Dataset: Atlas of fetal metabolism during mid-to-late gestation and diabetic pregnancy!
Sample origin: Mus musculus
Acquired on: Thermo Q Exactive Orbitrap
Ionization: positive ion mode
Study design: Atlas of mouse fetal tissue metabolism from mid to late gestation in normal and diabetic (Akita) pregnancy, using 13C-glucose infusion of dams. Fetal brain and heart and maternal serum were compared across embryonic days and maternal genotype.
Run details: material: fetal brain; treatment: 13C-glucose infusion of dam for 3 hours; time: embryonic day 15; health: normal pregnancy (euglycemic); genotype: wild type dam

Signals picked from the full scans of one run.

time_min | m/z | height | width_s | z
8.60 | 176.0663 | 2.2e4 | 13 | -
8.60 | 248.0759 | 2.1e4 | 13 | -
8.60 | 319.1241 | 1.9e4 | 22 | -
8.60 | 97.0280 | 1.7e4 | 16 | -
8.60 | 295.0954 | 1.5e4 | 13 | -
8.65 | 136.0617 | 9.6e4 | 173 | -
8.65 | 213.0938 | 7.4e4 | 37 | -
8.65 | 466.0615 | 3.9e4 | 12 | -
8.65 | 347.1664 | 3.0e4 | 22 | -
8.65 | 214.0141 | 2.6e4 | 16 | -
8.65 | 245.0419 | 1.9e4 | 16 | -
8.65 | 257.1683 | 1.5e4 | 186 | -
8.65 | 365.2062 | 1.4e4 | 290 | -
8.70 | 353.0613 | 1.9e5 | 16 | -
8.70 | 749.1067 | 1.5e5 | 16 | 1
8.70 | 212.0613 | 1.4e5 | 79 | -
8.70 | 212.1786 | 1.1e5 | 28 | -
8.70 | 519.1779 | 8.6e4 | 50 | 1
8.70 | 890.1254 | 8.0e4 | 9 | -
8.70 | 142.0193 | 6.4e4 | 25 | -
8.70 | 494.0800 | 3.5e4 | 13 | -
8.70 | 732.0533 | 2.8e4 | 13 | -
8.70 | 272.0873 | 2.4e4 | 25 | -
8.70 | 422.2236 | 2.2e4 | 25 | -
8.70 | 136.0967 | 1.7e4 | 22 | -
8.70 | 185.9900 | 1.6e4 | 16 | -
8.70 | 76.0212 | 1.3e4 | 19 | -
8.75 | 241.0484 | 1.9e5 | 22 | -
8.75 | 710.0732 | 1.7e5 | 19 | 1
8.75 | 142.0076 | 1.4e5 | 19 | -
8.75 | 142.0721 | 1.2e5 | 22 | -
8.75 | 851.0924 | 7.9e4 | 16 | -
8.75 | 184.0392 | 5.6e4 | 28 | -
8.75 | 156.0550 | 4.7e4 | 41 | -
8.75 | 205.0347 | 4.1e4 | 38 | -
8.75 | 156.1294 | 4.0e4 | 41 | -
8.75 | 156.0698 | 3.3e4 | 28 | -
8.75 | 469.1050 | 3.0e4 | 13 | -
8.75 | 523.0864 | 2.9e4 | 13 | -
8.75 | 142.0420 | 2.8e4 | 19 | -
8.75 | 382.0670 | 2.7e4 | 16 | -
8.75 | 382.1336 | 2.7e4 | 28 | -
8.75 | 205.0221 | 2.5e4 | 16 | -
8.75 | 385.0583 | 2.3e4 | 16 | -
8.75 | 89.0714 | 1.8e4 | 123 | -
8.81 | 220.0033 | 1.5e5 | 22 | -
8.81 | 446.0459 | 1.2e5 | 16 | -
8.81 | 343.0115 | 1.0e5 | 22 | -
8.81 | 466.0199 | 9.4e4 | 16 | -
8.81 | 587.0663 | 7.0e4 | 13 | -
8.81 | 212.0527 | 4.4e4 | 75 | -
8.81 | 607.0389 | 4.4e4 | 13 | -
8.81 | 728.0826 | 4.1e4 | 13 | -
8.81 | 245.0894 | 2.2e4 | 16 | -
8.81 | 246.0486 | 2.2e4 | 16 | -
8.81 | 171.0875 | 2.2e4 | 50 | -
8.81 | 992.1098 | 2.1e4 | 13 | -
8.81 | 220.9994 | 2.0e4 | 13 | -
8.81 | 431.0904 | 2.0e4 | 13 | -
8.81 | 145.1334 | 2.0e4 | 28 | -
8.81 | 156.0501 | 1.5e4 | 13 | -
8.86 | 305.0267 | 1.9e5 | 25 | -
8.86 | 142.0320 | 1.2e5 | 22 | -
8.86 | 142.0459 | 1.2e5 | 19 | -
8.86 | 319.1606 | 1.1e5 | 13 | -
8.86 | 142.0309 | 1.0e5 | 19 | 1
8.86 | 142.0095 | 9.6e4 | 13 | -
8.86 | 349.0537 | 9.3e4 | 22 | -
8.86 | 143.0234 | 6.3e4 | 25 | -
8.86 | 250.0504 | 5.8e4 | 19 | -
8.86 | 157.0738 | 5.2e4 | 56 | -
8.86 | 232.1401 | 5.1e4 | 16 | -
8.86 | 494.1321 | 4.7e4 | 19 | -
8.86 | 156.0250 | 4.6e4 | 25 | -
8.86 | 449.1094 | 4.3e4 | 28 | -
8.86 | 146.1649 | 3.8e4 | 13 | -
8.86 | 156.0969 | 3.3e4 | 22 | -
8.86 | 156.0833 | 3.2e4 | 25 | -
8.86 | 142.0488 | 3.1e4 | 28 | -
8.86 | 304.1609 | 2.9e4 | 16 | -
8.86 | 335.0634 | 2.7e4 | 19 | -
8.86 | 312.1310 | 2.3e4 | 19 | -
8.86 | 261.1200 | 2.1e4 | 44 | -
8.86 | 142.0355 | 2.1e4 | 25 | -
8.86 | 137.0456 | 2.0e4 | 13 | -
8.86 | 262.0261 | 2.0e4 | 13 | -
8.86 | 401.2471 | 1.7e4 | 164 | -
8.86 | 277.0957 | 1.4e4 | 16 | -
8.86 | 278.0980 | 1.4e4 | 16 | -
8.91 | 142.0700 | 1.4e5 | 16 | -
8.91 | 262.1028 | 1.4e5 | 35 | 1
8.91 | 141.9801 | 1.4e5 | 22 | -
8.91 | 663.0593 | 1.3e5 | 9 | -
8.91 | 184.1376 | 1.2e5 | 25 | -
8.91 | 235.0921 | 9.7e4 | 31 | 1
8.91 | 233.1494 | 3.2e4 | 16 | -
8.91 | 247.1397 | 2.8e4 | 16 | -
8.91 | 490.0723 | 2.3e4 | 19 | -
8.91 | 219.1335 | 2.2e4 | 13 | -
8.91 | 382.1997 | 2.1e4 | 28 | -
8.91 | 271.1047 | 1.8e4 | 19 | -
8.91 | 559.1569 | 1.6e4 | 28 | -
8.97 | 190.1072 | 1.8e5 | 309 | -
8.97 | 212.1752 | 1.3e5 | 12 | -
8.97 | 221.0765 | 1.2e5 | 19 | -
8.97 | 142.0436 | 1.0e5 | 22 | -
8.97 | 122.0813 | 8.5e4 | 220 | -
8.97 | 422.9778 | 5.7e4 | 13 | -
8.97 | 465.0773 | 5.5e4 | 16 | -
8.97 | 212.0654 | 5.5e4 | 19 | -
8.97 | 522.0406 | 4.5e4 | 13 | -
8.97 | 305.1084 | 4.1e4 | 16 | -
8.97 | 132.1019 | 3.6e4 | 172 | -
8.97 | 160.0967 | 2.9e4 | 295 | -
8.97 | 380.1574 | 2.8e4 | 25 | -
8.97 | 179.9821 | 2.7e4 | 41 | -
8.97 | 209.0590 | 2.3e4 | 25 | -
8.97 | 217.0816 | 2.3e4 | 34 | -
8.97 | 233.0587 | 2.0e4 | 38 | -
8.97 | 329.1560 | 1.5e4 | 16 | -
8.97 | 170.1286 | 1.1e4 | 31 | -
9.01 | 219.0263 | 1.6e5 | 25 | 1
9.01 | 335.0730 | 1.2e5 | 19 | -
9.01 | 248.0872 | 8.3e4 | 19 | -
9.01 | 308.0720 | 4.0e4 | 37 | -
9.01 | 643.9627 | 3.6e4 | 13 | -
9.01 | 476.0923 | 3.0e4 | 13 | -
9.01 | 308.1465 | 3.0e4 | 31 | -
9.01 | 308.1064 | 2.9e4 | 44 | -
9.01 | 403.0034 | 2.9e4 | 16 | -
9.01 | 77.0219 | 1.3e4 | 22 | -
9.01 | 301.0163 | 9.6e3 | 25 | -
9.07 | 212.0140 | 1.5e5 | 25 | 1
9.07 | 212.1264 | 1.4e5 | 28 | -
9.07 | 256.1022 | 1.4e5 | 19 | -
9.07 | 212.0866 | 1.3e5 | 140 | -
9.07 | 233.1128 | 7.4e4 | 19 | -
9.07 | 617.9480 | 7.2e4 | 35 | -
9.07 | 142.0073 | 6.8e4 | 19 | -
9.07 | 299.9694 | 6.3e4 | 22 | -
9.07 | 379.9355 | 6.2e4 | 19 | -
9.07 | 502.9436 | 5.4e4 | 15 | -
9.07 | 212.1358 | 4.7e4 | 53 | -
9.07 | 261.9847 | 4.4e4 | 19 | -
9.07 | 543.0746 | 3.7e4 | 12 | -
9.07 | 600.9208 | 3.7e4 | 12 | -
9.07 | 307.9471 | 3.3e4 | 28 | -
9.07 | 308.0307 | 3.1e4 | 60 | -
9.07 | 311.0897 | 2.9e4 | 28 | -
9.07 | 176.0916 | 2.8e4 | 35 | -
9.07 | 198.0236 | 2.6e4 | 12 | -
9.07 | 284.1333 | 2.3e4 | 22 | -
9.07 | 142.0862 | 2.2e4 | 235 | -
9.07 | 311.0997 | 2.2e4 | 28 | -
9.07 | 270.0638 | 2.1e4 | 12 | -
9.07 | 262.1391 | 2.0e4 | 19 | -
9.07 | 226.1280 | 1.9e4 | 25 | -
9.07 | 301.0702 | 1.8e4 | 25 | -
9.07 | 401.9175 | 1.7e4 | 19 | -
9.07 | 166.0862 | 1.4e4 | 164 | -
9.07 | 158.0963 | 1.3e4 | 35 | -
9.07 | 285.0927 | 1.2e4 | 15 | -
9.12 | 402.0554 | 1.3e5 | 19 | 1
9.12 | 389.1310 | 9.4e4 | 19 | -
9.12 | 459.9015 | 7.2e4 | 16 | -
9.12 | 282.1000 | 5.9e4 | 32 | -
9.12 | 457.9251 | 3.7e4 | 19 | -
9.12 | 308.2351 | 3.6e4 | 41 | -
9.12 | 181.0706 | 3.5e4 | 12 | -
9.12 | 179.0483 | 3.0e4 | 31 | -
9.12 | 359.9614 | 2.7e4 | 12 | -
9.12 | 293.0973 | 2.6e4 | 35 | -
9.12 | 109.0287 | 2.5e4 | 16 | -
9.12 | 207.0054 | 2.5e4 | 16 | -
9.12 | 116.0110 | 2.4e4 | 16 | -
9.12 | 405.0650 | 2.3e4 | 16 | -
9.12 | 285.1205 | 2.2e4 | 19 | -
9.12 | 408.0752 | 2.2e4 | 12 | -
9.12 | 333.0859 | 2.1e4 | 41 | -
9.12 | 244.0661 | 1.8e4 | 25 | -
9.12 | 193.1333 | 1.8e4 | 161 | -
9.12 | 120.9662 | 1.7e4 | 35 | -
9.12 | 499.8941 | 1.6e4 | 16 | -
9.12 | 443.9420 | 1.6e4 | 12 | -
9.12 | 306.0749 | 1.3e4 | 19 | -
9.12 | 394.1886 | 1.2e4 | 61 | -
9.17 | 198.0761 | 1.5e5 | 19 | 1
9.17 | 588.0858 | 1.1e5 | 16 | -
9.17 | 74.0971 | 1.1e5 | 25 | -
9.17 | 205.0818 | 1.0e5 | 16 | -
9.17 | 618.0734 | 8.3e4 | 22 | -
9.17 | 618.1987 | 6.4e4 | 28 | -
9.17 | 184.0831 | 6.0e4 | 41 | -
9.17 | 617.8223 | 5.6e4 | 35 | 2
9.17 | 215.1022 | 5.2e4 | 19 | -
9.17 | 152.0705 | 5.0e4 | 19 | -
9.17 | 228.1228 | 4.2e4 | 108 | -
9.17 | 545.0436 | 4.0e4 | 16 | -
9.17 | 336.8935 | 3.7e4 | 22 | -
9.17 | 562.1540 | 3.2e4 | 19 | -
